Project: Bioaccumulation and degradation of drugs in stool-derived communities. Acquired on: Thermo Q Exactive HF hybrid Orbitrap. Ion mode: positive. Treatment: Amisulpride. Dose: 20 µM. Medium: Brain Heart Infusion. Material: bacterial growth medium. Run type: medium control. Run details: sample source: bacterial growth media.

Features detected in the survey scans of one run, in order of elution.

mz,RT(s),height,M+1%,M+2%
296.1584,153,8.7e5,-,-
380.1432,153,8.6e5,-,-
330.1403,153,7.7e5,-,-
263.0979,153,7.5e5,-,-
340.1846,153,7.4e5,-,-
275.0616,153,6.6e5,-,-
555.2456,153,5.9e5,-,-
424.2175,153,5.4e5,-,-
467.1753,153,5.0e5,-,-
402.1242,153,5.0e5,-,-
215.0405,153,4.8e5,-,-
374.2289,153,4.7e5,-,-
163.1098,153,3.7e5,-,-
528.3029,153,3.7e5,-,-
520.0870,153,3.4e5,-,-
69.0340,153,2.9e6,-,-
372.1767,153,7.7e5,-,-
523.2008,153,7.4e5,-,-
338.1692,153,6.4e5,-,-
326.1695,153,6.3e5,-,-
384.1131,153,5.4e5,-,-
379.0468,153,5.2e5,-,-
318.1487,153,4.8e5,-,-
461.0137,153,4.0e5,-,-
184.0946,154,3.4e6,9,-
325.0386,154,2.7e6,-,-
221.0956,154,2.3e6,-,-
227.1027,154,2.2e6,-,-
311.0592,154,2.1e6,-,-
358.1611,154,1.4e6,-,-
360.2131,154,1.4e6,-,-
225.0347,154,1.3e6,-,-
316.1869,154,1.2e6,-,-
271.0404,154,1.0e6,-,-
274.1763,154,1.0e6,-,-
393.0259,154,9.6e5,-,-
445.1931,154,8.6e5,-,-
299.0594,154,6.4e5,-,-
552.2158,154,6.2e5,-,-
356.1796,154,6.1e5,-,-
382.1957,154,5.8e5,-,-
536.2696,154,5.4e5,-,-
328.1507,154,4.8e5,-,-
343.1616,154,4.5e5,-,-
348.1595,154,4.4e5,-,-
344.1454,154,4.1e5,-,-
205.0685,154,2.7e6,-,-
354.0774,154,2.5e6,-,-
247.0804,154,2.4e6,-,-
101.0601,154,2.3e6,-,-
100.0761,154,2.1e6,-,-
530.2338,154,2.1e6,24,-
199.1079,154,1.9e6,-,-
303.0565,154,1.8e6,-,-
167.0816,154,1.8e6,-,-
84.0812,154,1.4e6,-,-
501.2198,154,1.4e6,24,-
514.2873,154,1.4e6,-,-
626.2799,154,1.3e6,47,-
272.1606,154,1.3e6,-,-
126.0221,154,1.1e6,-,-
571.2725,154,1.0e6,-,-
231.0978,154,9.3e5,-,-
186.0874,154,8.7e5,-,-
245.1497,154,7.9e5,-,-
431.1881,154,7.6e5,-,-
68.0500,154,7.1e5,-,-
243.0777,154,7.1e5,-,-
518.2466,154,6.7e5,-,-
173.0922,154,5.9e5,-,-
418.1458,154,5.8e5,-,-
197.0534,154,5.5e5,-,-
375.1878,154,5.4e5,-,-
80.0500,154,5.4e5,-,-
429.1983,154,4.2e5,-,-
393.2110,154,3.4e5,-,-
288.1069,155,4.3e6,-,-
79.0217,155,3.9e6,-,-
316.1369,155,3.0e6,10,-
433.2425,155,2.6e6,-,-
371.2292,155,2.1e6,19,-
279.1340,155,1.3e6,-,-
628.3304,155,1.2e6,-,-
209.0923,155,1.1e6,-,-
138.0527,155,1.0e6,-,-
277.0899,155,1.0e6,-,-
553.3347,155,9.3e5,-,-
153.0660,155,7.7e5,-,-
244.0795,155,6.2e5,-,-
405.2124,155,5.6e5,-,-
212.0918,155,5.0e5,-,-
143.1180,155,5.0e5,-,-
312.1532,155,3.3e6,-,-
229.1185,155,2.3e6,-,-
282.1426,155,2.0e6,-,-
365.1802,155,1.9e6,-,-
327.1166,155,1.5e6,-,-
379.1954,155,1.2e6,-,-
450.2331,155,1.2e6,-,-
381.2113,155,1.2e6,-,-
